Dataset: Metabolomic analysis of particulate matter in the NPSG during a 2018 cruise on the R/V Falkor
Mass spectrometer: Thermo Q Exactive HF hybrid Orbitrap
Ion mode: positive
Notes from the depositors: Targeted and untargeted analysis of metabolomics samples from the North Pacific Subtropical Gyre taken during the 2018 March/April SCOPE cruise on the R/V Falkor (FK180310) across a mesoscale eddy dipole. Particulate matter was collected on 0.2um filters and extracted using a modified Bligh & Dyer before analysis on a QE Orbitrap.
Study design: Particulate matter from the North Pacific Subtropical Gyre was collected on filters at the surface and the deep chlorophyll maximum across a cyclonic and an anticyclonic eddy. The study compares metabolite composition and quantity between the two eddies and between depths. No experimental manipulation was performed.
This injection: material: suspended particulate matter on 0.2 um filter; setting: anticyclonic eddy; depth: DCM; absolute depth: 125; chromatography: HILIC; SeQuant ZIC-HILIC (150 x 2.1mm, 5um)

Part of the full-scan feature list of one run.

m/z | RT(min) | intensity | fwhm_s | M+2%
251.128 | 12.93 | 6.6e4 | 136 | -
275.149 | 12.93 | 3.9e4 | 109 | -
130.967 | 12.93 | 3.8e4 | 15 | -
272.149 | 12.93 | 3.5e4 | 9 | -
126.092 | 12.93 | 3.5e4 | 15 | -
151.123 | 12.95 | 7.1e4 | 406 | -
229.107 | 12.95 | 6.0e4 | 366 | -
325.201 | 12.95 | 4.9e4 | 200 | -
327.180 | 12.95 | 4.0e4 | 12 | -
286.165 | 12.95 | 3.3e4 | 11 | -
161.133 | 12.95 | 3.1e4 | 9 | -
290.160 | 12.96 | 1.8e5 | 467 | -
251.985 | 12.96 | 1.0e5 | 74 | -
239.128 | 12.96 | 9.6e4 | 466 | -
130.159 | 12.96 | 9.2e4 | 18 | -
211.097 | 12.96 | 7.7e4 | 330 | -
341.196 | 12.96 | 5.5e4 | 323 | -
191.107 | 12.96 | 5.0e4 | 334 | -
267.122 | 12.96 | 4.8e4 | 10 | -
119.069 | 12.96 | 4.7e4 | 186 | -
266.007 | 12.96 | 4.3e4 | 14 | -
421.902 | 12.96 | 4.0e4 | 4 | -
130.050 | 12.96 | 3.6e4 | 27 | -
154.086 | 12.98 | 9.9e4 | 358 | -
158.154 | 12.98 | 8.8e4 | 65 | -
177.948 | 12.98 | 7.1e4 | 58 | -
254.973 | 12.98 | 4.8e4 | 35 | -
141.054 | 12.98 | 4.8e4 | 27 | -
244.191 | 12.98 | 4.6e4 | 376 | -
154.123 | 12.98 | 4.4e4 | 6 | -
197.992 | 12.98 | 3.7e4 | 5 | -
254.962 | 12.99 | 5.3e4 | 24 | -
279.159 | 12.99 | 5.1e4 | 28 | -
136.076 | 12.99 | 4.4e4 | 485 | -
815.859 | 12.99 | 4.4e4 | 9 | -
207.138 | 12.99 | 4.3e4 | 74 | -
261.005 | 12.99 | 3.8e4 | 5 | -
142.086 | 12.99 | 3.7e4 | 8 | -
161.971 | 13.01 | 1.3e5 | 57 | -
353.056 | 13.03 | 7.6e4 | 27 | -
297.170 | 13.03 | 5.1e4 | 14 | -
139.979 | 13.03 | 5.0e4 | 11 | -
120.957 | 13.03 | 4.7e4 | 34 | -
94.546 | 13.04 | 2.0e5 | 54 | -
370.939 | 13.04 | 1.6e5 | 27 | -
345.989 | 13.04 | 1.2e5 | 21 | -
811.908 | 13.04 | 1.1e5 | 24 | -
585.877 | 13.04 | 9.3e4 | 39 | -
472.878 | 13.04 | 9.0e4 | 62 | -
368.958 | 13.04 | 6.1e4 | 21 | -
814.901 | 13.04 | 5.7e4 | 23 | -
825.468 | 13.04 | 3.9e4 | 6 | -
319.988 | 13.06 | 2.0e5 | 39 | -
711.892 | 13.06 | 1.9e5 | 26 | -
364.013 | 13.06 | 1.3e5 | 20 | -
369.955 | 13.06 | 8.5e4 | 22 | -
596.996 | 13.06 | 6.7e4 | 23 | -
310.953 | 13.06 | 6.6e4 | 19 | -
708.497 | 13.06 | 6.3e4 | 21 | -
228.131 | 13.06 | 6.2e4 | 85 | -
295.988 | 13.06 | 5.8e4 | 32 | -
823.491 | 13.06 | 5.7e4 | 15 | -
511.896 | 13.06 | 4.8e4 | 32 | -
714.949 | 13.06 | 4.5e4 | 5 | -
192.102 | 13.06 | 4.4e4 | 7 | -
699.908 | 13.07 | 1.3e5 | 23 | -
296.972 | 13.07 | 1.1e5 | 35 | -
766.992 | 13.07 | 6.0e4 | 13 | -
678.887 | 13.07 | 5.3e4 | 16 | -
817.948 | 13.07 | 5.3e4 | 8 | -
599.955 | 13.07 | 4.8e4 | 23 | -
102.128 | 13.07 | 4.5e4 | 31 | -
535.507 | 13.09 | 2.2e5 | 15 | -
232.991 | 13.09 | 2.0e5 | 25 | -
135.032 | 13.09 | 1.8e5 | 26 | -
407.936 | 13.09 | 1.8e5 | 27 | -
880.489 | 13.09 | 1.8e5 | 15 | -
249.020 | 13.09 | 1.7e5 | 26 | -
881.487 | 13.09 | 1.7e5 | 14 | -
134.025 | 13.09 | 1.4e5 | 25 | -
134.027 | 13.09 | 1.4e5 | 26 | -
496.866 | 13.09 | 1.3e5 | 36 | -
114.559 | 13.09 | 1.3e5 | 66 | -
450.896 | 13.09 | 9.0e4 | 27 | -
690.971 | 13.09 | 7.7e4 | 14 | -
713.888 | 13.09 | 7.5e4 | 20 | -
598.893 | 13.09 | 7.3e4 | 26 | -
765.995 | 13.09 | 7.1e4 | 19 | -
256.264 | 13.09 | 6.7e4 | 101 | -
826.984 | 13.09 | 6.5e4 | 13 | -
195.959 | 13.09 | 5.6e4 | 56 | -
246.028 | 13.09 | 5.2e4 | 25 | -
710.473 | 13.09 | 5.2e4 | 11 | -
651.998 | 13.09 | 5.1e4 | 7 | -
816.949 | 13.09 | 4.8e4 | 14 | -
702.864 | 13.09 | 4.5e4 | 15 | -
152.128 | 13.09 | 4.2e4 | 12 | -
179.981 | 13.10 | 1.1e5 | 54 | -
483.899 | 13.10 | 9.8e4 | 25 | -
368.905 | 13.10 | 9.6e4 | 28 | -
826.885 | 13.10 | 6.4e4 | 25 | -
824.490 | 13.10 | 5.7e4 | 11 | -
227.298 | 13.10 | 3.4e4 | 11 | -
420.901 | 13.12 | 1.4e5 | 53 | -
698.911 | 13.12 | 8.8e4 | 25 | -
122.547 | 13.12 | 6.9e4 | 21 | -
510.847 | 13.12 | 5.7e4 | 31 | -
270.975 | 13.12 | 5.2e4 | 20 | -
149.133 | 13.12 | 4.6e4 | 9 | -
280.958 | 13.12 | 4.6e4 | 18 | -
295.191 | 13.12 | 4.4e4 | 85 | -
354.925 | 13.12 | 4.2e4 | 19 | -
880.987 | 13.12 | 4.1e4 | 9 | -
98.097 | 13.12 | 3.4e4 | 9 | -
597.959 | 13.13 | 1.8e5 | 32 | -
318.992 | 13.13 | 1.5e5 | 34 | -
712.953 | 13.13 | 1.2e5 | 32 | -
536.505 | 13.13 | 1.0e5 | 13 | -
369.944 | 13.13 | 7.9e4 | 27 | -
464.877 | 13.13 | 7.3e4 | 16 | -
169.122 | 13.13 | 7.2e4 | 562 | -
178.123 | 13.13 | 6.3e4 | 32 | -
395.951 | 13.13 | 5.6e4 | 31 | -
220.024 | 13.13 | 5.5e4 | 46 | -
471.882 | 13.13 | 4.9e4 | 54 | -
593.503 | 13.13 | 4.9e4 | 9 | -
221.117 | 13.13 | 4.5e4 | 80 | -
119.069 | 13.13 | 4.0e4 | 6 | -
281.138 | 13.13 | 3.9e4 | 8 | -
579.871 | 13.13 | 3.8e4 | 8 | -
130.967 | 13.13 | 3.7e4 | 27 | -
469.918 | 13.15 | 1.7e5 | 24 | -
250.026 | 13.15 | 1.7e5 | 22 | -
711.992 | 13.15 | 7.4e4 | 18 | -
394.955 | 13.15 | 6.5e4 | 32 | -
398.911 | 13.15 | 4.2e4 | 48 | -
236.985 | 13.16 | 1.7e5 | 55 | -
294.938 | 13.16 | 7.7e4 | 38 | -
422.898 | 13.16 | 5.9e4 | 52 | -
310.310 | 13.16 | 5.8e4 | 126 | -
284.295 | 13.16 | 5.0e4 | 95 | -
421.902 | 13.16 | 4.4e4 | 39 | -
139.087 | 13.16 | 3.7e4 | 9 | -
228.232 | 13.16 | 3.5e4 | 5 | -
367.971 | 13.18 | 2.3e5 | 36 | -
482.966 | 13.18 | 2.0e5 | 34 | -
223.005 | 13.18 | 1.8e5 | 54 | -
235.951 | 13.18 | 1.6e5 | 38 | -
111.040 | 13.18 | 1.3e5 | 39 | -
179.010 | 13.18 | 1.2e5 | 38 | -
584.913 | 13.18 | 1.0e5 | 24 | -
103.051 | 13.18 | 8.3e4 | 22 | -
700.870 | 13.18 | 8.1e4 | 61 | -
827.947 | 13.18 | 7.6e4 | 27 | -
577.973 | 13.18 | 6.7e4 | 20 | -
168.102 | 13.18 | 6.5e4 | 352 | -
374.217 | 13.18 | 4.0e4 | 5 | -
261.133 | 13.18 | 3.9e4 | 6 | -
199.181 | 13.18 | 3.8e4 | 11 | -
145.986 | 13.20 | 1.1e5 | 623 | -
241.155 | 13.20 | 4.7e4 | 19 | -
279.961 | 13.20 | 3.8e4 | 8 | -
335.189 | 13.20 | 3.2e4 | 5 | -
184.105 | 13.21 | 4.3e4 | 92 | -
210.160 | 13.24 | 6.4e4 | 548 | -
266.007 | 13.24 | 5.1e4 | 39 | -
198.149 | 13.24 | 4.3e4 | 175 | -
89.060 | 13.24 | 4.2e4 | 18 | -
122.105 | 13.24 | 3.2e4 | 5 | -
177.055 | 13.26 | 6.1e4 | 71 | -
205.001 | 13.26 | 4.5e4 | 22 | -
154.123 | 13.26 | 3.8e4 | 10 | -
294.992 | 13.26 | 3.4e4 | 6 | -
214.108 | 13.26 | 3.2e4 | 10 | -
75.100 | 13.27 | 4.4e4 | 166 | -
175.112 | 13.27 | 4.3e4 | 18 | -
702.864 | 13.27 | 3.9e4 | 19 | -
165.114 | 13.27 | 3.9e4 | 6 | -
97.040 | 13.27 | 3.5e4 | 12 | -
94.547 | 13.29 | 9.8e4 | 40 | -
122.072 | 13.29 | 3.9e4 | 8 | -
109.076 | 13.29 | 3.3e4 | 7 | -
110.060 | 13.31 | 8.1e4 | 548 | -
295.977 | 13.31 | 7.2e4 | 32 | -
163.112 | 13.31 | 5.6e4 | 215 | -
261.005 | 13.31 | 4.8e4 | 37 | -
815.860 | 13.31 | 4.2e4 | 12 | -
279.159 | 13.31 | 3.9e4 | 8 | -
285.133 | 13.31 | 3.6e4 | 6 | -
241.003 | 13.32 | 1.3e5 | 58 | -
473.958 | 13.32 | 3.6e4 | 7 | -
196.133 | 13.34 | 4.7e4 | 166 | -
315.180 | 13.34 | 4.6e4 | 6 | -
119.069 | 13.35 | 3.4e4 | 6 | -
253.144 | 13.37 | 1.0e5 | 363 | -
283.283 | 13.37 | 8.8e4 | 244 | -
311.185 | 13.37 | 5.6e4 | 139 | -
226.107 | 13.37 | 3.6e4 | 11 | -
227.091 | 13.37 | 3.6e4 | 7 | -
267.123 | 13.37 | 3.0e4 | 4 | -
